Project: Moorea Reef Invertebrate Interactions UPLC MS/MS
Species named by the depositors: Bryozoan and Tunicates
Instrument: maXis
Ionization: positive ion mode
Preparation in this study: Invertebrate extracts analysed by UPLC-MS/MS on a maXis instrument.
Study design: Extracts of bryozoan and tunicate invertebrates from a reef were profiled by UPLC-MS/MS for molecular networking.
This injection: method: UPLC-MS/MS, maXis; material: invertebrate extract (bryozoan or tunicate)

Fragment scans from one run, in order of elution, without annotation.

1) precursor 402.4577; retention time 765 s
402.4527 100
122.0989 16
198.9612 16
317.2029 15
373.2014 15
238.7576 15
200.9496 13
388.2469 13
132.9860 13
335.2131 12
357.7306 12
125.1061 11
347.1859 11
317.2313 10

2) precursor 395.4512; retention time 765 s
329.2403 100
180.9908 88
164.0854 86
181.0844 76
298.0365 70
352.8158 63
325.1746 55
370.8218 53
393.2485 53
392.2743 49
262.1446 46
393.1989 46
393.2326 46
180.9266 45

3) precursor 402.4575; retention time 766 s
402.4560 100
261.0286 60
359.2071 53
147.0052 51
130.0914 48
335.2243 43
147.9955 42
254.2923 41
316.2192 39
298.2082 36
235.1329 32
349.8969 32
345.2027 31
338.3415 30

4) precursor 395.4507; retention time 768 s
395.4499 100
125.0595 28
310.1895 23
230.0762 20
329.2425 18
331.1870 17
261.1539 17
209.0713 17
255.0794 17
280.1656 16
393.1730 16
393.2193 16
267.1210 15
393.1853 15

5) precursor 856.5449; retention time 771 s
447.9030 100
430.9094 84
226.9501 77
362.9286 71
379.9211 49
552.3959 47
854.6477 42
498.8782 40
296.9386 40
788.5044 40
333.1698 38
566.8849 38
378.8913 37
145.1013 37

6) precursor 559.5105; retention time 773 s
559.5089 100
226.9520 75
158.9612 67
254.2447 52
90.9782 49
417.3103 40
366.8965 40
263.1183 38
159.9684 36
230.9283 36
216.9129 34
218.9432 34
359.1431 34
489.3422 32

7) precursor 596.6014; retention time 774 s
596.5944 100
312.3235 58
311.2920 25
226.9513 22
313.3265 19
340.3477 11
284.2624 10
331.3358 10
509.8942 10
194.0988 9
142.0487 8
235.1301 8
226.9796 8
577.0680 8

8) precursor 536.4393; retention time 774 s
107.0841 100
197.1400 74
265.1906 69
111.1184 66
434.8943 63
133.9421 60
510.7794 60
444.3845 59
209.1294 58
171.1166 57
395.2826 57
187.1441 54
123.1166 53
145.1011 52

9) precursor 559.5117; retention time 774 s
158.9639 100
223.1037 61
357.1547 54
446.1738 51
298.9199 47
289.1456 45
226.9453 44
231.9265 43
507.1672 42
520.5486 42
556.3726 42
135.0007 41
218.9142 39
503.3313 38

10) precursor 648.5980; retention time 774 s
226.9495 100
242.9257 37
308.9056 26
325.2132 23
297.1618 22
194.7811 21
158.9678 21
311.9298 20
339.3303 20
573.5568 19
645.6246 19
243.9376 19
351.1410 18
160.9688 17

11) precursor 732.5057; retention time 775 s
226.9523 100
689.4523 46
158.9622 39
164.0035 31
430.9111 31
325.0160 28
728.4962 28
430.9265 27
702.8505 27
122.9224 26
184.0703 26
185.9833 25
221.1857 24
244.9256 24

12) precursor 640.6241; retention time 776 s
640.6242 100
638.6088 53
226.9503 50
233.1517 34
312.3251 33
283.2603 31
215.8961 29
216.9260 29
362.9715 27
381.0387 27
190.9773 26
312.2915 26
354.3496 26
437.0493 26

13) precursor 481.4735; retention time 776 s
240.2294 100
242.2438 50
479.5363 30
479.2837 27
212.2034 27
270.2850 25
241.2397 24
296.2948 21
277.1709 21
162.9404 19
385.1184 19
101.1225 18
212.2295 18
299.3152 18

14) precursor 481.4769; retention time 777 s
240.2298 100
243.2530 20
242.2482 20
241.2385 15
235.1267 14
268.2697 14
181.0845 13
118.0972 12
86.0036 12
407.2261 12
481.4737 12
343.1177 11
421.2645 11
270.2769 11

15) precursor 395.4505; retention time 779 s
191.0238 100
197.0775 96
393.2038 87
395.4508 81
226.9581 79
200.0399 77
330.2571 77
393.1650 72
254.7489 70
393.2597 68
288.1684 64
387.2363 64
188.9758 62
327.2314 62

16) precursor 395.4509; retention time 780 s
180.9826 100
393.2088 91
329.2419 73
353.1443 49
319.1753 42
123.9407 40
225.0771 39
370.8149 39
393.3055 38
352.8304 36
188.9839 32
226.9429 32
178.9866 31
237.1466 31

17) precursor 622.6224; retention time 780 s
226.9504 100
338.3376 59
311.2924 46
216.9211 37
620.3633 32
175.0333 30
300.2892 26
221.1144 25
216.9461 25
362.9316 23
298.9168 22
502.8704 22
366.8990 22
238.2506 21

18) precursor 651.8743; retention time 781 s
226.9505 100
158.9609 41
242.9243 30
648.5905 27
649.5394 26
649.3811 23
596.6035 22
329.2563 22
140.9647 21
170.2068 18
258.1760 18
379.0372 18
312.2838 18
379.9305 18

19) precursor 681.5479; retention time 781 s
226.9503 100
434.8889 45
397.3087 30
679.4879 27
140.9576 25
328.2250 25
664.6109 25
356.3810 24
548.4474 23
167.9749 22
482.5278 22
298.9241 22
321.2427 22
243.9484 21

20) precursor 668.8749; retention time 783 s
226.9529 100
362.9284 67
430.9149 58
431.9148 36
566.8985 34
666.6594 27
297.1790 26
145.1662 24
498.8987 24
309.2448 22
158.9594 22
227.9573 21
466.2198 19
318.2990 19

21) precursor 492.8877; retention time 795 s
341.1775 100
220.9322 76
288.9186 55
158.9614 54
250.9386 54
428.4068 50
331.1477 49
362.2070 47
313.0727 45
339.1766 45
292.8955 44
296.1856 43
295.1391 42
328.9347 42

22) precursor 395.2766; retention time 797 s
367.1917 100
325.1965 49
343.1993 47
345.1934 29
339.2186 23
318.1735 23
303.1852 22
384.8842 22
285.1716 21
279.1645 20
163.1512 20
244.7448 19
321.3720 19
395.2781 19

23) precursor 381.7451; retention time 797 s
341.1747 100
343.1916 32
363.8739 28
313.1954 23
342.1804 23
214.9210 20
374.7942 19
237.0828 17
320.1360 17
359.1858 17
311.1935 16
334.8457 16
333.7365 16
118.9938 15

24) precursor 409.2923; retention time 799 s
367.1917 100
409.2878 51
341.1767 51
368.1906 48
184.0689 33
357.1501 23
256.1384 23
396.7942 21
214.9173 20
95.0910 19
124.9994 18
332.1505 17
362.2122 17
339.2127 16

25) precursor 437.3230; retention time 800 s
395.2791 100
415.3060 67
415.8116 49
417.2800 46
400.8220 41
342.1829 38
262.1643 36
343.1881 36
383.7614 35
417.7848 35
382.2589 35
332.2124 34
252.1655 34
386.2679 33

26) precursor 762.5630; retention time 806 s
184.0719 100
577.5604 14
185.0724 10
578.5611 6
124.9973 6
579.5836 6
265.2682 5
584.7184 5
691.3497 5
592.1437 5
577.6412 4
483.2632 4
697.7183 4
526.7930 4

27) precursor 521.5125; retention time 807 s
507.9914 100
451.4850 79
254.0260 70
507.4991 68
404.9819 64
451.9901 64
442.4924 62
490.2931 61
451.2631 58
475.7936 57
408.7250 56
402.7715 55
410.8267 53
474.8439 52

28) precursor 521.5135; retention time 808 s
451.4879 100
424.4671 49
480.4722 45
490.5923 45
498.4867 45
498.9929 41
149.0669 36
317.1110 36
222.0797 35
452.8401 35
395.4837 34
469.2561 34
511.7366 33
413.2650 32

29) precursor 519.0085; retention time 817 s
507.4984 100
498.5027 72
417.4891 69
480.4968 63
395.4874 59
381.4115 58
507.9913 58
335.4028 57
433.4890 50
442.9988 50
498.9821 50
515.0944 49
100.0493 48
238.9854 48

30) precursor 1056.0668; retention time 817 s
943.9868 100
132.9036 33
135.0538 33
945.0852 31
938.6210 30
503.1034 27
946.0087 22
954.2792 21
954.7831 21
136.9418 15
948.8126 8
947.5510 7
961.4691 4

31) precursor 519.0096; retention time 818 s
507.4910 100
433.3234 66
442.4936 56
433.5097 55
424.4879 53
498.4910 50
442.9814 48
368.9911 46
380.8408 46
405.9191 44
361.3062 43
452.3539 43
386.4780 42
396.4893 42

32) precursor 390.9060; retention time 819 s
149.0235 100
347.1846 66
348.9155 56
334.8604 50
317.9264 46
236.9206 44
225.0478 43
366.8965 43
327.8799 42
364.9067 39
372.8830 39
195.8734 37
244.0080 37
277.2173 37

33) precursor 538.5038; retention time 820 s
498.4892 100
442.4806 69
507.4959 66
480.4787 61
451.4860 56
446.8701 52
150.9647 37
229.0186 36
379.3285 34
386.4740 32
457.2657 32
221.0821 31
426.2723 31
465.8931 31

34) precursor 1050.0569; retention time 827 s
129.0518 100
943.9937 68
806.6357 38
1047.0063 34
84.0141 32
921.5523 31
920.2064 30
945.0243 27
728.7750 26
835.1506 25
802.6694 25
827.6378 19
1006.9482 18

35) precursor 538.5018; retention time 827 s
507.4954 100
498.4932 67
451.4939 36
464.8705 33
480.4800 31
424.4889 29
480.9902 27
442.4926 23
510.0069 23
446.8607 22
389.8481 22
499.0005 21
489.5067 20
442.9822 20

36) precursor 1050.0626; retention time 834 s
129.0517 100
135.0539 88
943.9940 60
131.0620 47
892.5845 40
911.5449 37
828.6855 32
843.0209 31
854.2789 31
886.7173 30
449.2206 28
1006.7654 27
93.9907 24
132.9014 20

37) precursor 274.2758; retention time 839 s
198.9278 100
234.9487 95
216.9397 38
239.9425 24
183.9058 23
223.9153 23
253.9277 23
269.9240 22
183.9328 21
158.9257 20
152.9555 20
185.9316 19
206.9029 19
168.9200 18

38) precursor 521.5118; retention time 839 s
442.4898 100
451.4918 100
480.4830 60
380.8754 40
388.8508 37
486.8547 37
516.5261 36
404.9696 35
451.9686 35
408.8252 33
423.9059 33
507.4905 32
115.0330 32
466.2793 32
